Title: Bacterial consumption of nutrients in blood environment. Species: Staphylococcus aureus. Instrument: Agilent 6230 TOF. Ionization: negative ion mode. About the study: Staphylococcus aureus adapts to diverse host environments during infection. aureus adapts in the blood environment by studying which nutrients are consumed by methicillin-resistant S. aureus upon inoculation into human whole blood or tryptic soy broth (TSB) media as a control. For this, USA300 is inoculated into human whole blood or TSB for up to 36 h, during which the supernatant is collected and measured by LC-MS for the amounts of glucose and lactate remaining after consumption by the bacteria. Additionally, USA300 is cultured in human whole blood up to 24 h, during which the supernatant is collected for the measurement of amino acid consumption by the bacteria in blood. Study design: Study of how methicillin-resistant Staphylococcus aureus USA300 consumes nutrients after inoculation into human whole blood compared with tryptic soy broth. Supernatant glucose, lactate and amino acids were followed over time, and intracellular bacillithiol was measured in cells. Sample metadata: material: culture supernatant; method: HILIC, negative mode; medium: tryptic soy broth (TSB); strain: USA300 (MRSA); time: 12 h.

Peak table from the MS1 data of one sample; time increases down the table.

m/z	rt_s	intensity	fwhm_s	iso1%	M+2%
547.177	72	1.3e4	9	-	-
345.963	73	2.8e4	9	23	-
130.998	73	1.3e4	11	-	-
57.035	73	1.1e4	8	-	-
855.255	74	2.5e4	5	42	-
624.141	74	1.9e4	4	-	-
1010.026	75	2.8e4	10	27	-
173.090	75	1.3e4	7	-	-
166.965	75	1.1e4	5	-	-
402.149	75	8.9e3	6	-	-
385.069	75	7.6e3	12	-	-
446.158	75	5.6e3	6	-	-
257.033	76	4.2e4	5	-	-
672.236	76	3.8e4	6	-	-
212.049	76	3.4e4	4	-	-
205.029	76	3.3e4	4	-	-
1107.048	76	2.5e4	9	-	-
313.064	76	2.5e4	5	-	-
246.062	76	2.3e4	10	-	-
118.998	76	2.3e4	10	-	-
152.990	76	2.3e4	5	-	-
768.340	76	1.8e4	10	39	-
142.049	76	1.7e4	9	-	-
424.160	76	1.2e4	6	-	-
219.009	76	1.2e4	8	-	-
151.006	76	9.0e3	5	-	-
533.194	76	8.0e3	5	-	-
661.252	76	7.7e3	6	-	-
353.094	76	7.4e3	7	-	-
531.195	76	7.0e3	16	-	-
72.993	76	6.2e3	7	-	-
365.112	76	6.0e3	7	-	-
492.175	76	5.4e3	11	-	-
110.976	77	4.0e4	3	-	-
630.141	77	3.7e4	8	-	-
169.023	77	3.7e4	6	-	-
197.807	77	3.3e4	6	-	-
434.141	77	3.1e4	13	-	-
331.148	77	3.0e4	6	-	-
198.033	77	2.7e4	8	-	-
194.030	77	2.4e4	7	-	-
215.014	77	2.2e4	8	-	-
140.996	77	2.1e4	7	-	-
635.206	77	1.8e4	8	43	-
138.860	77	1.8e4	6	-	-
222.020	77	1.7e4	4	-	-
178.840	77	1.7e4	5	-	-
149.996	77	1.7e4	5	-	-
202.035	77	1.7e4	7	-	-
144.063	77	1.5e4	7	-	-
75.008	77	1.5e4	6	-	-
243.018	77	1.4e4	5	-	-
195.048	77	1.4e4	9	-	-
171.019	77	1.2e4	8	-	-
860.314	77	1.2e4	10	-	-
1053.871	77	1.1e4	5	-	-
247.047	77	9.2e3	5	-	-
678.278	77	9.2e3	10	-	-
882.294	77	8.6e3	10	-	-
71.013	77	8.3e3	6	-	-
250.978	77	7.4e3	7	-	-
813.257	77	6.4e3	6	-	-
105.018	78	3.3e4	10	-	-
130.048	78	3.2e4	9	-	-
619.212	78	1.9e4	9	42	-
691.232	78	1.7e4	7	-	-
363.109	78	1.7e4	5	-	-
548.176	78	1.4e4	8	-	-
657.190	78	1.1e4	5	-	-
168.022	78	9.9e3	6	-	-
201.051	78	8.8e3	6	-	-
137.983	78	6.0e3	4	-	-
189.950	79	1.8e4	9	-	-
239.076	79	1.8e4	4	-	-
202.066	79	1.3e4	5	-	-
916.342	79	1.0e4	8	61	-
361.150	79	1.0e4	4	-	-
152.009	79	7.9e3	6	-	-
130.954	79	7.5e3	4	-	-
802.310	79	7.4e3	14	-	-
217.049	80	2.7e4	9	-	-
306.081	80	2.0e4	8	-	-
401.058	80	1.5e4	6	-	-
319.093	80	1.3e4	4	-	-
773.284	80	8.5e3	11	-	-
633.243	80	7.7e3	12	-	-
116.926	80	6.6e3	12	-	-
102.019	80	6.1e3	7	-	-
844.319	80	6.0e3	9	-	-
163.024	81	3.6e4	14	-	-
160.023	81	1.4e4	11	-	-
329.013	81	1.1e4	7	-	-
206.061	81	1.1e4	6	-	-
651.190	81	9.3e3	6	-	-
544.189	81	5.2e3	6	-	-
276.104	82	4.3e4	6	-	-
715.279	82	1.9e4	14	41	-
299.039	82	1.8e4	7	-	-
345.096	82	1.2e4	8	-	-
734.282	82	8.6e3	13	-	-
337.110	82	7.5e3	10	-	-
546.184	82	6.8e3	9	-	-
800.333	82	6.8e3	7	-	-
856.354	82	5.7e3	6	-	-
392.128	83	3.3e4	10	-	-
378.155	83	2.8e4	13	-	-
501.200	83	2.6e4	4	-	-
465.161	83	1.8e4	11	-	-
597.182	83	1.6e4	10	-	-
299.079	83	1.3e4	7	-	-
485.184	83	1.2e4	7	-	-
584.251	83	9.7e3	12	-	-
521.183	83	9.6e3	12	-	-
424.153	83	9.5e3	8	-	-
430.172	83	9.0e3	11	-	-
447.177	83	8.1e3	6	-	-
535.179	83	7.7e3	7	-	-
518.214	83	7.4e3	4	-	-
491.189	83	7.3e3	5	-	-
335.100	83	6.9e3	9	-	-
533.201	83	6.7e3	6	-	-
616.235	83	6.4e3	7	-	-
872.316	83	6.1e3	5	-	-
576.216	83	5.3e3	13	-	-
454.128	84	1.4e4	6	-	-
401.065	84	9.5e3	8	-	-
368.105	84	8.7e3	9	-	-
298.060	84	6.7e3	8	-	-
796.308	84	5.5e3	6	-	-
264.934	85	8.9e3	24	-	-
441.202	85	8.5e3	6	-	-
514.109	86	4.1e4	9	-	-
459.155	86	2.5e4	10	-	-
477.181	86	1.6e4	7	-	-
296.060	86	1.5e4	10	-	-
493.160	86	6.4e3	5	-	-
572.192	86	6.3e3	7	-	-
339.033	87	2.3e4	6	-	-
383.116	87	1.9e4	13	-	-
274.020	87	1.5e4	6	-	-
363.138	87	1.2e4	5	-	-
372.127	87	9.6e3	4	-	-
208.028	87	9.6e3	6	-	-
520.167	87	7.1e3	5	-	-
1021.578	87	6.8e3	11	-	-
383.059	88	3.1e4	7	-	-
190.066	88	2.0e4	11	-	-
190.033	88	1.8e4	13	-	-
258.019	88	1.5e4	7	-	-
626.172	88	1.4e4	12	-	-
252.991	88	1.1e4	4	-	-
253.059	88	8.8e3	6	-	-
573.496	88	5.9e3	4	-	-
365.049	89	4.0e4	7	-	-
188.020	89	3.9e4	9	-	-
281.088	89	3.6e4	9	-	-
254.078	89	3.3e4	13	-	-
212.034	89	3.3e4	10	-	-
276.098	89	3.2e4	5	-	-
202.068	89	1.7e4	6	-	-
202.035	89	1.6e4	9	-	-
216.059	89	1.5e4	6	-	-
158.042	89	1.0e4	5	-	-
424.161	90	3.1e4	5	-	-
329.015	90	2.5e4	6	-	-
305.089	90	1.9e4	13	-	-
170.044	90	1.7e4	5	-	-
214.029	90	1.5e4	9	-	-
385.072	90	1.3e4	7	-	-
425.154	90	1.2e4	6	-	-
219.051	90	1.1e4	7	-	-
194.032	90	1.1e4	11	-	-
326.091	90	9.9e3	11	-	-
331.112	90	9.2e3	9	-	-
504.152	91	4.7e4	12	-	-
479.161	91	4.2e4	5	-	-
138.983	91	3.7e4	6	-	-
491.184	91	3.1e4	8	49	-
299.080	91	3.1e4	8	-	-
452.164	91	2.5e4	4	-	-
653.217	91	2.5e4	4	-	-
337.057	91	1.5e4	4	-	-
535.188	92	4.3e4	4	-	-
194.996	92	4.0e4	5	-	-
132.029	92	3.1e4	7	-	-
735.283	92	2.6e4	4	-	-
466.157	92	2.4e4	8	-	-
733.290	92	2.2e4	21	-	-
317.102	92	2.2e4	12	-	-
229.042	92	1.8e4	10	-	-
314.098	92	1.6e4	7	-	-
664.259	92	1.6e4	4	-	-
415.096	92	1.4e4	9	-	-
329.085	92	1.4e4	11	-	-
333.095	92	1.3e4	8	-	-
380.117	92	1.3e4	6	-	-
378.020	92	9.0e3	6	-	-
461.181	93	3.9e4	6	-	-
768.345	93	3.5e4	5	-	-
342.130	93	3.3e4	7	-	-
387.158	93	2.9e4	7	-	-
262.060	93	2.9e4	16	-	-
669.317	93	2.7e4	6	-	-
703.275	93	2.3e4	4	-	-
151.006	93	2.2e4	5	-	-
207.993	93	2.2e4	5	-	-
113.936	93	1.8e4	8	-	-
1049.039	93	1.6e4	5	-	-
79.957	93	1.6e4	9	-	-
303.085	93	1.6e4	10	-	-
800.337	93	1.3e4	4	-	-
94.981	93	1.2e4	5	-	-
546.194	93	1.1e4	8	-	-
390.124	94	4.5e4	4	-	-
406.143	94	4.2e4	6	-	-
580.200	94	4.2e4	6	34	-
687.268	94	4.2e4	5	-	-
110.975	94	4.0e4	7	-	-
566.185	94	3.9e4	4	-	-
182.997	94	3.6e4	8	-	-
394.122	94	2.9e4	10	-	-
437.133	94	2.2e4	6	-	-
592.215	94	2.1e4	6	-	-
185.992	94	1.9e4	8	-	-
507.171	94	1.9e4	8	-	-
368.101	94	1.9e4	7	-	-
508.170	94	1.8e4	5	-	-
245.074	94	1.8e4	9	-	-
567.199	94	1.8e4	5	-	-
290.096	94	1.7e4	4	-	-
122.975	94	1.5e4	7	-	-
493.168	94	1.4e4	8	-	-
604.250	94	1.3e4	6	-	-
594.215	94	1.1e4	5	-	-
395.115	95	4.1e4	4	-	-
431.176	95	3.9e4	5	-	-
338.975	95	2.4e4	7	-	-
509.175	95	2.1e4	8	-	-
637.221	95	2.0e4	4	-	-
510.178	95	1.7e4	7	-	-
409.134	95	1.6e4	5	-	-
298.051	95	1.6e4	6	-	-
553.291	95	1.5e4	7	-	-
743.274	95	1.1e4	6	-	-
75.009	95	9.0e3	4	-	-
285.072	96	4.2e4	7	-	-
239.984	96	3.9e4	8	-	-
184.018	96	3.2e4	7	-	-
397.092	96	3.0e4	5	-	-
275.018	96	2.3e4	5	-	-
651.255	96	1.1e4	6	-	-
312.158	96	1.1e4	5	-	-
140.931	96	8.6e3	11	-	-
203.066	97	3.5e4	12	-	-
428.097	97	3.1e4	7	-	-
450.152	97	2.4e4	4	-	-
486.108	97	2.3e4	4	-	-
288.977	97	2.3e4	10	-	-
446.097	97	2.1e4	6	-	-
195.992	97	2.0e4	10	-	-
455.032	97	1.9e4	4	-	-
384.103	97	1.7e4	6	-	-
423.142	97	1.5e4	7	-	-
130.956	97	1.4e4	13	-	-
682.235	97	1.1e4	4	-	-
429.089	97	1.1e4	4	-	-
259.935	97	9.5e3	9	-	-
245.021	97	8.3e3	4	-	-
571.134	98	3.5e4	8	-	-
180.838	98	2.8e4	7	-	-
317.021	98	2.7e4	4	-	-
239.038	98	2.5e4	6	-	-
346.011	98	2.2e4	4	-	-
336.992	98	2.1e4	6	-	-
361.040	98	1.9e4	4	-	-
551.153	98	1.9e4	5	-	-
387.065	98	1.6e4	4	-	-
574.132	98	1.5e4	4	-	-
212.910	98	1.4e4	4	-	-
286.067	98	1.1e4	5	-	-
513.152	98	9.6e3	4	-	-
669.205	98	9.2e3	5	-	-
154.964	98	8.0e3	8	-	-
311.041	98	7.9e3	4	-	-
412.881	99	3.9e4	5	-	-
555.177	99	2.7e4	9	-	-
257.941	99	2.3e4	8	-	-
208.953	99	2.3e4	6	-	-
707.265	99	2.0e4	5	-	-
233.947	99	1.7e4	6	-	-
383.066	99	1.4e4	4	-	-
435.046	99	1.4e4	5	-	-
176.934	99	1.3e4	6	-	-
1017.974	99	1.3e4	7	-	-
305.027	99	9.4e3	5	-	-
532.841	99	9.0e3	6	-	-
640.217	99	8.3e3	4	-	-
145.923	99	7.8e3	6	-	-
654.228	99	6.8e3	5	-	-
1055.881	100	4.7e4	14	-	-
572.991	100	4.0e4	7	-	-
412.090	100	3.8e4	6	-	-
323.062	100	2.7e4	4	-	-
225.085	100	2.5e4	7	-	-
360.035	100	2.2e4	7	-	-
314.904	100	1.6e4	6	-	-
159.964	100	1.5e4	7	-	-
658.168	100	1.4e4	7	-	-
656.952	100	1.3e4	5	-	-
569.170	100	1.1e4	5	-	-
283.041	100	1.0e4	4	-	-
790.928	100	1.0e4	5	-	-
124.955	100	8.6e3	11	-	-
837.397	100	8.6e3	4	-	-
843.250	100	8.5e3	4	-	-
357.834	100	7.1e3	10	-	-
357.007	101	4.0e4	5	-	-
495.142	101	3.5e4	5	-	-
558.974	101	3.1e4	7	-	-
456.114	101	2.7e4	7	-	-
345.045	101	2.6e4	6	-	-
475.014	101	2.6e4	8	-	-
380.041	101	2.4e4	9	-	-
183.000	101	2.1e4	7	-	-
137.891	101	2.0e4	16	-	-
703.227	101	1.7e4	5	42	-
497.133	101	1.7e4	7	-	-
394.055	101	1.5e4	6	-	-
84.976	101	1.1e4	14	-	-
692.951	101	1.1e4	6	-	-
480.157	101	1.1e4	6	-	-
524.128	101	1.1e4	4	-	-
678.934	101	1.0e4	4	-	-
221.032	101	1.0e4	10	-	-
695.267	101	7.5e3	4	-	-
352.087	101	7.4e3	4	-	-
578.205	101	7.3e3	6	-	-
280.978	101	6.7e3	5	-	-
90.027	101	6.4e3	6	-	-
1057.885	102	1.9e4	15	-	-
154.927	102	1.9e4	13	-	-
719.081	102	1.8e4	6	-	-
460.998	102	1.8e4	9	-	-
717.239	102	1.6e4	8	-	-
1056.931	102	1.4e4	8	-	-
839.040	102	1.2e4	5	-	-
733.098	102	1.1e4	4	-	-
705.065	102	1.1e4	5	-	-
568.173	102	9.2e3	8	-	-
688.184	102	8.8e3	4	-	-
156.924	102	7.6e3	8	-	-
580.958	102	6.8e3	4	-	-
249.966	102	6.7e3	5	-	-
266.967	103	3.6e4	4	-	-
315.052	103	3.3e4	10	-	-
479.198	103	2.6e4	4	-	-
363.103	103	2.1e4	6	-	-
621.106	103	1.8e4	6	-	-
363.023	103	1.8e4	13	-	-
377.038	103	1.8e4	10	-	-
209.807	103	1.7e4	13	-	-
381.059	103	1.6e4	7	-	-
597.285	103	1.3e4	8	-	-
635.122	103	1.1e4	5	-	-
671.291	103	1.0e4	4	-	-
741.063	103	8.0e3	5	-	-
498.148	104	3.9e4	4	-	-
335.040	104	3.0e4	3	-	-
338.987	104	2.2e4	4	-	-
317.049	104	2.1e4	7	-	-
207.810	104	1.6e4	11	-	-
287.001	104	1.6e4	17	-	-
630.193	104	1.3e4	7	-	-
537.139	104	1.2e4	5	-	-
607.094	104	1.0e4	6	-	-
211.805	104	9.1e3	11	-	-
324.096	104	8.9e3	5	-	-
417.010	104	7.9e3	8	-	-
437.141	105	3.9e4	5	-	-
231.097	105	3.5e4	7	-	-
153.867	105	3.1e4	15	-	-
261.104	105	3.0e4	5	-	-
155.864	105	2.2e4	15	-	-
715.279	105	2.0e4	9	43	-
336.050	105	1.6e4	10	-	-
423.129	105	1.5e4	5	-	-
439.136	105	1.4e4	4	-	-
193.068	105	1.1e4	7	-	-
1021.581	105	6.1e3	9	-	-
508.214	106	3.7e4	7	-	-
173.835	106	3.4e4	7	-	-
478.207	106	3.2e4	8	-	-
301.022	106	2.5e4	4	-	-
431.176	106	2.3e4	5	-	-
464.192	106	2.2e4	7	-	-
299.076	106	1.8e4	7	-	-
627.295	106	1.5e4	5	-	-
162.838	106	1.5e4	9	-	-
443.185	106	1.4e4	5	-	-
346.112	106	1.0e4	5	-	-
